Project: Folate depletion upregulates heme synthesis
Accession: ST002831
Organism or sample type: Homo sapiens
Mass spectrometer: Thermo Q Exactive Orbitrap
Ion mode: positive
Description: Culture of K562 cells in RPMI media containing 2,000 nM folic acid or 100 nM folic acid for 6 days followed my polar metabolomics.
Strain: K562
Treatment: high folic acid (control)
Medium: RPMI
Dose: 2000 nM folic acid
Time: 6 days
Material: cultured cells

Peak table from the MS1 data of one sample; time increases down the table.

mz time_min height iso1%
178.050 3.05 1.2e6 -
310.104 3.05 8.8e5 20
180.077 3.05 7.7e5 -
158.081 3.05 7.4e5 -
601.102 3.05 6.4e5 -
297.108 3.05 6.4e5 -
191.093 3.05 5.1e5 -
147.077 3.05 4.0e5 -
334.114 3.05 2.6e5 -
330.119 3.05 2.2e5 -
210.040 3.05 2.1e5 -
215.139 3.05 1.8e5 -
173.092 3.08 4.4e5 -
173.132 3.08 3.6e5 -
290.135 3.08 2.8e5 -
369.103 3.08 2.8e5 -
283.075 3.08 2.6e5 -
193.083 3.08 2.6e5 -
348.129 3.08 2.5e5 -
336.093 3.08 2.2e5 -
268.093 3.08 1.9e5 -
309.129 3.08 1.8e5 -
204.087 3.12 1.6e6 -
240.050 3.12 1.5e6 -
178.071 3.12 1.4e6 -
299.087 3.12 9.2e5 -
426.125 3.12 8.4e5 -
187.108 3.12 6.8e5 -
115.050 3.12 5.5e5 -
221.113 3.12 5.2e5 -
376.088 3.12 4.6e5 -
326.049 3.12 4.4e5 -
393.114 3.12 3.6e5 -
409.098 3.12 3.6e5 -
357.093 3.12 3.5e5 -
596.147 3.12 2.9e5 -
394.135 3.12 2.9e5 -
118.050 3.12 2.7e5 -
360.093 3.12 2.5e5 -
225.051 3.12 2.3e5 -
167.093 3.12 2.1e5 -
148.061 3.12 1.9e5 -
318.119 3.12 1.8e5 -
226.180 3.12 1.5e5 -
258.109 3.12 1.4e5 -
97.040 3.15 1.6e6 -
199.108 3.15 1.0e6 -
272.040 3.15 1.0e6 -
237.087 3.15 8.9e5 -
454.156 3.15 8.1e5 -
144.982 3.15 7.7e5 -
137.035 3.15 7.3e5 -
314.087 3.15 7.0e5 -
214.035 3.15 6.0e5 -
140.082 3.15 5.8e5 -
431.080 3.15 5.1e5 -
340.114 3.15 4.2e5 -
88.039 3.15 3.4e5 -
208.108 3.15 3.3e5 -
309.108 3.15 3.1e5 -
308.098 3.15 2.8e5 -
304.066 3.15 2.6e5 -
282.060 3.15 2.4e5 -
382.098 3.15 2.2e5 -
306.082 3.15 2.1e5 -
129.066 3.15 2.0e5 -
806.570 3.15 2.0e5 -
310.056 3.15 1.9e5 -
482.093 3.15 1.7e5 -
770.605 3.15 1.6e5 -
349.124 3.19 9.9e5 -
132.066 3.19 9.0e5 -
116.071 3.19 8.4e5 -
160.061 3.19 7.6e5 -
296.060 3.19 7.6e5 -
248.113 3.19 6.7e5 -
319.129 3.19 5.8e5 -
218.083 3.19 5.6e5 -
327.082 3.19 4.9e5 -
380.119 3.19 3.6e5 -
200.092 3.19 2.9e5 -
277.199 3.19 2.9e5 -
293.098 3.19 2.8e5 -
161.092 3.19 2.7e5 -
150.066 3.19 2.5e5 -
408.114 3.19 2.3e5 -
313.067 3.19 2.2e5 -
298.056 3.19 2.2e5 -
160.024 3.19 2.1e5 -
368.119 3.19 2.1e5 -
198.076 3.23 1.7e6 -
187.024 3.23 1.5e6 -
217.034 3.23 1.4e6 -
274.092 3.23 1.3e6 -
285.072 3.23 1.2e6 21
276.071 3.23 1.0e6 -
294.082 3.23 9.5e5 -
189.087 3.23 6.5e5 -
175.072 3.23 6.4e5 -
230.102 3.23 6.0e5 -
212.103 3.23 5.8e5 -
329.098 3.23 5.1e5 -
196.108 3.23 4.1e5 -
192.083 3.23 4.1e5 -
169.050 3.23 3.9e5 -
279.145 3.23 3.8e5 -
412.109 3.23 3.8e5 -
313.103 3.23 3.5e5 -
176.034 3.23 3.4e5 -
146.981 3.23 3.4e5 -
356.182 3.23 3.3e5 -
97.076 3.23 3.3e5 -
95.061 3.23 3.1e5 -
339.140 3.23 3.1e5 -
284.197 3.23 3.1e5 -
306.118 3.23 3.0e5 -
236.103 3.23 2.9e5 -
239.016 3.23 2.9e5 -
316.065 3.23 2.8e5 -
315.174 3.23 2.7e5 -
267.098 3.23 2.7e5 -
223.072 3.23 2.7e5 -
247.093 3.23 2.3e5 -
213.099 3.23 2.2e5 -
221.103 3.23 2.1e5 -
172.133 3.23 2.1e5 -
282.109 3.23 2.1e5 -
261.072 3.23 1.5e5 -
194.093 3.26 1.1e6 -
126.055 3.26 1.1e6 -
245.077 3.26 7.9e5 -
266.135 3.26 6.5e5 -
315.130 3.26 3.9e5 -
128.034 3.26 3.4e5 -
190.098 3.26 3.0e5 -
280.103 3.26 3.0e5 -
544.131 3.26 2.8e5 -
153.030 3.26 2.8e5 -
198.088 3.26 2.6e5 -
303.082 3.26 2.6e5 -
384.093 3.26 2.3e5 -
284.077 3.26 2.3e5 -
326.087 3.26 2.2e5 -
321.082 3.26 2.1e5 -
155.034 3.26 2.1e5 -
735.573 3.26 2.0e5 -
364.088 3.26 2.0e5 -
206.103 3.30 9.0e5 -
155.045 3.30 6.4e5 -
245.063 3.30 6.3e5 -
384.150 3.30 5.6e5 -
145.097 3.30 4.8e5 -
356.119 3.30 4.7e5 -
264.108 3.30 3.6e5 -
184.085 3.30 3.4e5 -
127.039 3.30 2.7e5 -
239.103 3.30 2.1e5 -
218.114 3.30 2.1e5 -
301.055 3.30 2.0e5 -
226.082 3.30 2.0e5 -
295.092 3.30 1.9e5 -
231.098 3.33 1.1e6 -
189.040 3.33 9.1e5 -
266.114 3.33 6.7e5 -
340.124 3.33 5.4e5 -
126.066 3.33 5.4e5 -
361.075 3.33 3.3e5 -
398.147 3.33 3.1e5 -
204.051 3.33 3.0e5 -
363.108 3.33 3.0e5 -
299.096 3.33 2.8e5 -
419.130 3.33 2.8e5 -
236.077 3.33 2.4e5 -
158.154 3.33 2.3e5 -
312.082 3.33 2.0e5 -
200.056 3.37 1.2e6 -
392.136 3.37 1.2e6 -
458.130 3.37 1.1e6 -
364.105 3.37 1.1e6 -
300.092 3.37 1.0e6 -
429.103 3.37 8.7e5 -
360.129 3.37 7.5e5 -
271.064 3.37 7.5e5 -
512.196 3.37 7.1e5 -
516.099 3.37 7.0e5 -
564.120 3.37 6.3e5 -
255.034 3.37 6.0e5 -
457.134 3.37 5.4e5 -
194.084 3.37 4.9e5 -
347.055 3.37 4.5e5 -
345.079 3.37 4.3e5 -
511.199 3.37 3.0e5 -
352.122 3.37 3.0e5 -
463.157 3.37 2.9e5 -
111.008 3.37 2.8e5 -
404.119 3.37 2.7e5 -
328.103 3.37 2.5e5 -
353.063 3.37 2.1e5 -
294.099 3.41 1.0e6 -
283.043 3.41 7.6e5 -
